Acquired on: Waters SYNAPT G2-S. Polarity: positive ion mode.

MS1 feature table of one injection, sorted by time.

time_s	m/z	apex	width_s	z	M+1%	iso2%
929	448.032	4.6e2	2	-	-	-
929	262.057	4.6e2	2	-	-	-
929	458.452	4.4e2	7	-	-	-
930	338.160	5.6e2	1	-	-	-
930	161.059	3.8e2	1	-	-	-
930	347.169	5.2e2	3	-	-	-
930	137.005	5.1e2	10	-	-	-
930	262.051	4.8e2	9	-	-	-
931	156.958	4.6e2	8	-	-	-
931	219.007	7.0e2	8	-	-	-
931	236.056	7.4e2	10	-	-	-
931	79.054	4.4e2	9	-	-	-
932	513.365	4.2e2	2	-	-	-
933	343.271	5.4e2	3	-	-	-
933	497.039	5.3e2	8	-	-	-
934	239.013	5.2e2	3	-	-	-
934	107.015	5.5e2	4	-	-	-
935	499.033	7.9e2	3	-	-	-
935	384.249	7.9e2	8	1	17	-
935	364.275	4.6e2	3	-	-	-
936	324.183	7.3e2	10	-	-	-
936	364.788	6.4e2	3	-	-	-
936	342.753	5.7e2	3	-	-	-
936	684.179	4.8e2	3	-	-	-
937	281.143	5.4e2	30	-	-	-
937	350.104	4.2e2	4	-	-	-
937	137.006	4.4e2	7	-	-	-
937	238.018	6.8e2	3	-	-	-
937	279.129	6.3e2	1	-	-	-
937	321.748	5.0e2	5	-	-	-
937	337.082	7.3e2	2	-	-	-
937	686.162	4.2e2	2	-	-	-
939	338.039	4.0e2	5	-	-	-
939	503.027	4.0e2	3	-	-	-
940	458.451	5.2e2	4	-	-	-
940	611.155	5.8e2	9	-	-	-
941	612.154	5.8e2	5	-	-	-
941	514.511	8.0e2	10	-	-	-
941	427.290	4.4e2	7	-	-	-
941	446.031	4.1e2	3	-	-	-
942	687.164	4.1e2	4	-	-	-
943	178.058	5.1e2	3	-	-	-
944	337.088	6.6e2	3	-	-	-
944	537.142	4.4e2	16	-	-	-
945	497.043	4.1e2	2	-	-	-
945	239.014	5.1e2	3	-	-	-
946	444.038	5.3e2	12	-	-	-
946	255.027	6.4e2	12	-	-	-
947	501.032	6.5e2	4	-	-	-
947	147.044	6.0e2	11	-	-	-
947	107.015	4.4e2	2	-	-	-
947	350.101	3.7e2	6	-	-	-
947	194.972	5.7e2	6	-	-	-
947	613.154	4.8e2	12	-	-	-
947	536.136	5.0e2	2	-	-	-
947	295.122	4.3e2	6	-	-	-
947	499.030	4.8e2	3	-	-	-
950	251.032	4.1e2	2	-	-	-
950	173.058	4.6e2	2	-	-	-
950	536.142	5.8e2	15	-	-	-
950	238.016	5.6e2	2	-	-	-
950	835.193	3.8e2	3	-	-	-
950	132.014	4.3e2	4	-	-	-
950	367.224	4.4e2	2	-	-	-
951	251.025	6.9e2	6	-	-	-
951	156.957	4.6e2	1	-	-	-
951	137.005	3.9e2	4	-	-	-
951	341.207	5.4e2	2	-	-	-
951	262.054	6.0e2	15	-	-	-
952	81.070	7.6e2	6	-	-	-
952	497.040	5.7e2	4	-	-	-
952	163.038	3.9e2	5	-	-	-
952	238.019	4.9e2	6	-	-	-
955	832.209	5.4e2	5	-	-	-
957	688.169	5.8e2	2	-	-	-
959	907.214	5.2e2	1	-	-	-
960	612.147	4.3e2	2	-	-	-
961	249.069	6.0e2	1	-	-	-
964	908.207	4.2e2	4	-	-	-
965	799.213	3.8e2	4	-	-	-
968	337.082	6.7e2	4	-	-	-
969	611.152	8.3e2	8	-	-	-
969	297.137	6.4e2	23	1	27	-
969	355.059	4.9e2	5	-	-	-
969	101.005	4.3e2	5	-	-	-
970	93.000	7.6e2	50	-	-	-
970	875.229	7.5e2	6	-	-	-
970	295.122	4.0e2	11	-	-	-
970	117.999	4.7e2	5	-	-	-
971	874.223	8.0e2	6	-	-	-
971	178.055	4.1e2	9	-	-	-
971	442.159	6.9e2	11	-	-	-
972	71.049	6.8e2	54	-	-	-
972	269.107	4.3e2	18	-	-	-
972	136.009	6.8e2	19	-	-	-
972	219.008	5.5e2	16	-	-	-
972	255.129	5.0e2	6	-	-	-
972	79.054	4.7e2	4	-	-	-
973	837.199	7.3e2	13	1	33	-
973	104.999	7.2e2	18	-	-	-
